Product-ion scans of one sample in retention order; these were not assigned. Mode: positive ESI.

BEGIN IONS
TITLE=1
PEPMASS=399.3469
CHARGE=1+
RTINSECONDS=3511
54.9780 29
57.0420 96
57.9880 38
71.0340 100
71.9730 35
85.1150 44
88.1111 80
111.0771 65
111.9551 33
128.9920 81
199.0320 51
215.1041 50
258.8941 33
300.1590 31
END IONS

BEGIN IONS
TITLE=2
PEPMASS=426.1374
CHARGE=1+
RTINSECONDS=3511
99.0480 5
100.9571 10
210.1680 10
228.9720 100
230.8751 4
271.0130 57
348.9540 24
END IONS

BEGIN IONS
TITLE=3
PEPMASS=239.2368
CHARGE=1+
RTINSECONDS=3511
44.9031 34
56.9760 16
58.9740 11
72.9900 34
89.0520 28
91.0610 54
95.0720 10
105.0290 36
123.0011 19
133.0710 10
163.0051 10
193.1410 9
210.9440 8
221.1201 100
END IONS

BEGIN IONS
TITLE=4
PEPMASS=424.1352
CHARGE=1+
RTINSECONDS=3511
85.0791 6
98.9881 100
133.9110 6
351.7220 5
352.1300 12
END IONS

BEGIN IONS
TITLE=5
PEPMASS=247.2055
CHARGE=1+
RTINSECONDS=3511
69.0090 39
70.0461 40
81.0400 38
107.1130 38
115.0371 36
121.0150 38
135.0031 43
145.1010 47
159.0670 37
162.9661 35
173.0941 63
189.1790 52
223.9060 100
229.1550 81
END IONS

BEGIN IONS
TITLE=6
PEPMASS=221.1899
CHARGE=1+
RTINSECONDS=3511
72.9841 95
74.9710 4
91.0581 100
94.9930 6
END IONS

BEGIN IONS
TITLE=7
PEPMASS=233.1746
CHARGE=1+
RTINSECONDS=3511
56.9911 70
58.9630 43
85.0371 33
95.0460 32
105.1111 32
109.0890 40
120.9730 51
131.1481 27
135.1180 32
149.1081 36
158.9210 43
163.0200 32
173.1850 33
215.1430 100
END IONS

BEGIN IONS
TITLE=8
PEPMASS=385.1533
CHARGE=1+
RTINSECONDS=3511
57.0400 11
71.0580 15
72.9920 14
91.0370 16
101.0131 24
111.1010 57
129.0591 100
147.0780 66
225.9921 16
227.0160 12
228.0610 16
241.1621 15
284.9530 9
355.0490 26
END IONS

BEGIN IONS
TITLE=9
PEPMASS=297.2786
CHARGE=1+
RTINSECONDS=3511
55.0000 16
57.0311 15
69.0030 8
70.9200 8
73.0691 28
91.0471 27
93.0370 16
97.0520 8
224.9841 43
226.0870 20
227.0630 100
228.9731 14
281.0800 11
282.9311 14
END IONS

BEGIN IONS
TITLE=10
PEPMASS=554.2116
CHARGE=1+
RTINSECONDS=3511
72.9720 29
151.0511 32
223.0650 52
224.0531 45
227.0060 48
238.9641 100
240.9630 54
242.0841 31
297.0530 68
299.0970 30
301.1230 69
355.0060 70
357.0001 41
373.2310 59
END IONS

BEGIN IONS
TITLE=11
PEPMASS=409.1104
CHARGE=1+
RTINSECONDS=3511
95.1050 10
143.0380 10
195.0851 9
228.8860 100
229.2440 11
231.0170 15
246.9431 12
252.9930 11
271.0080 75
297.0230 8
307.0380 13
309.1801 8
335.2490 10
344.8510 9
END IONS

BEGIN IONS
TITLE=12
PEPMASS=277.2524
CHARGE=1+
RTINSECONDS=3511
54.9751 7
56.9310 21
133.0500 10
157.0530 40
159.0551 20
171.0140 13
175.0360 7
177.0611 12
178.9940 14
183.1100 10
217.2010 9
221.1850 18
235.2480 100
259.1330 9
END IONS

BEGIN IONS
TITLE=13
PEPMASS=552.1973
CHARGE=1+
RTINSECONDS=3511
148.9480 21
220.9821 69
221.9970 22
223.0780 48
225.0311 42
226.0130 18
226.9180 34
239.0571 100
240.0331 36
241.0851 54
296.9961 31
299.9080 15
301.0320 33
371.0450 38
END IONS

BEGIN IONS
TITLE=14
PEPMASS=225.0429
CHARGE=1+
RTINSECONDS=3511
54.9901 100
72.9690 20
83.0360 54
95.1290 4
END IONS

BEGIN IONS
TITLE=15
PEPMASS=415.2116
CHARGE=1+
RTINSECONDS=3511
73.0660 29
75.0861 6
83.0970 4
91.0880 45
119.1230 66
344.8860 100
397.3911 7
END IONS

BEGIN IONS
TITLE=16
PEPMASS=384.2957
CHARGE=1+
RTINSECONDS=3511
57.0750 100
100.0470 34
117.1310 73
155.9980 55
165.0320 44
175.2131 35
183.0131 46
183.9560 48
191.1710 47
227.0420 39
276.9090 37
321.2600 43
327.0790 41
365.8290 33
END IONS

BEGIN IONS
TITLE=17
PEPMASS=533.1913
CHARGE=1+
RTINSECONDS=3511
149.0341 36
166.9921 31
167.9340 14
221.0680 95
222.0690 61
225.0051 100
226.0431 35
238.9180 83
240.0101 52
281.0231 15
296.0431 29
299.1060 45
299.7850 20
300.1481 35
END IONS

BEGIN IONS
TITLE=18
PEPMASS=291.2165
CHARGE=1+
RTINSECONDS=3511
56.9510 10
58.9940 10
83.0680 5
95.0411 6
101.0520 100
109.0030 4
121.0301 5
123.0220 8
131.0960 7
139.0850 10
149.0751 8
247.1300 5
275.0361 6
END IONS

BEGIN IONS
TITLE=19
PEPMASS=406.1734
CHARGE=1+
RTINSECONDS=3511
134.8750 28
148.9021 38
152.9121 25
205.0050 30
222.9790 54
225.1630 63
226.9971 100
228.0451 57
241.1291 54
243.1051 40
297.1060 42
298.2531 45
299.0870 59
333.8570 23
END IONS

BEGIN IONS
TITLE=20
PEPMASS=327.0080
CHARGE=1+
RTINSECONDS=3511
72.8981 9
90.9990 8
98.9760 16
221.0320 87
224.9720 36
239.0310 100
251.9381 5
END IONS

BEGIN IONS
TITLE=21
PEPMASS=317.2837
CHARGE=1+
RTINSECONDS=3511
55.0330 48
57.0050 88
71.0051 96
81.0680 52
95.0101 47
109.0220 56
111.0101 100
137.0830 64
175.0580 48
189.1351 64
227.0491 74
239.2330 48
245.0851 47
299.3101 96
END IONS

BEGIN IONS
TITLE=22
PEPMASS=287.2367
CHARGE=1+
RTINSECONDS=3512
54.9670 50
69.0830 44
99.0740 100
107.0110 42
110.9390 69
119.0610 71
145.9120 39
189.0630 41
194.9641 77
214.2040 46
218.9411 64
225.9401 48
253.1680 62
271.1190 47
END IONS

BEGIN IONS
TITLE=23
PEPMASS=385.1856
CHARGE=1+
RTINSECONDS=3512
73.0031 20
91.0940 18
149.0860 16
150.0731 15
167.0260 23
221.0730 27
222.0290 38
225.0511 76
226.0190 100
226.9660 16
239.0500 31
240.0640 43
296.1800 17
299.9910 36
END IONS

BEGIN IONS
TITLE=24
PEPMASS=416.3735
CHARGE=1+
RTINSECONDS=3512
71.0180 47
72.9670 43
85.0200 20
91.0570 16
111.1100 72
119.0350 22
126.8961 18
128.8891 100
255.2250 17
265.1100 15
344.9081 12
346.0330 17
356.2941 12
416.3700 69
END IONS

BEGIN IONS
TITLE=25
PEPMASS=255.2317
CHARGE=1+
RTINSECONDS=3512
44.9340 28
56.9850 92
60.0010 99
68.9301 34
87.9250 62
89.0770 100
114.1141 36
133.0011 92
141.9870 51
143.8690 27
166.9840 29
195.9281 28
238.0721 36
239.2621 33
END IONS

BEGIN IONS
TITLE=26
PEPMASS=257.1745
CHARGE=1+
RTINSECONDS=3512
56.9350 100
69.0020 17
71.0210 43
83.0870 23
95.0670 29
102.9601 26
108.0490 47
123.0401 19
136.0100 55
142.0880 51
149.0500 24
173.1111 18
183.1670 20
197.0961 21
END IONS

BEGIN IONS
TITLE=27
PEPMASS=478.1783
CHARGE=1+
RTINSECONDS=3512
148.9940 48
166.9810 54
169.0350 31
221.1600 67
223.0660 71
225.1000 89
227.0170 84
238.9301 78
240.1110 49
241.0650 66
297.1090 82
299.0481 51
301.1210 52
371.1830 100
END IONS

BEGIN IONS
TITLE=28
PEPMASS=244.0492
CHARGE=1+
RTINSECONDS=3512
54.9141 81
72.9280 27
83.1080 100
84.9810 11
112.0150 15
130.0680 5
131.9800 7
157.9380 6
159.9180 43
169.9420 4
188.0440 5
216.0150 23
END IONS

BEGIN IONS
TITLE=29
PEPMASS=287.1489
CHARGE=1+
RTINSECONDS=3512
54.9320 34
68.8860 25
72.9740 14
81.0051 13
99.0420 100
111.0980 49
119.1100 11
124.9020 11
160.9301 20
161.9011 43
163.0280 20
171.2060 14
174.1190 15
217.9420 22
END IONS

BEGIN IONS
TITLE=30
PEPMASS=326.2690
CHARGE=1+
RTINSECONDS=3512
57.0250 50
58.9080 100
71.0090 17
89.0060 15
111.9591 7
117.0161 27
121.0531 26
134.9211 7
142.0330 6
183.0910 27
228.2550 5
242.0211 7
252.0100 7
256.0561 6
END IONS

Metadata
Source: Homo sapiens
MS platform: Orbitrap Eclipse
Preparation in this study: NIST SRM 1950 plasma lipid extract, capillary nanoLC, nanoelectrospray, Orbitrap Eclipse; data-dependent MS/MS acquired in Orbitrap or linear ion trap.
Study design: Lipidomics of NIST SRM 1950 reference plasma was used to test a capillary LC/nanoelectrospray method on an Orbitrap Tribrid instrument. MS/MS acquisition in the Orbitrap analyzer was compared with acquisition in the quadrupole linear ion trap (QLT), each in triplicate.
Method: MS/MS in quadrupole linear ion trap
Material: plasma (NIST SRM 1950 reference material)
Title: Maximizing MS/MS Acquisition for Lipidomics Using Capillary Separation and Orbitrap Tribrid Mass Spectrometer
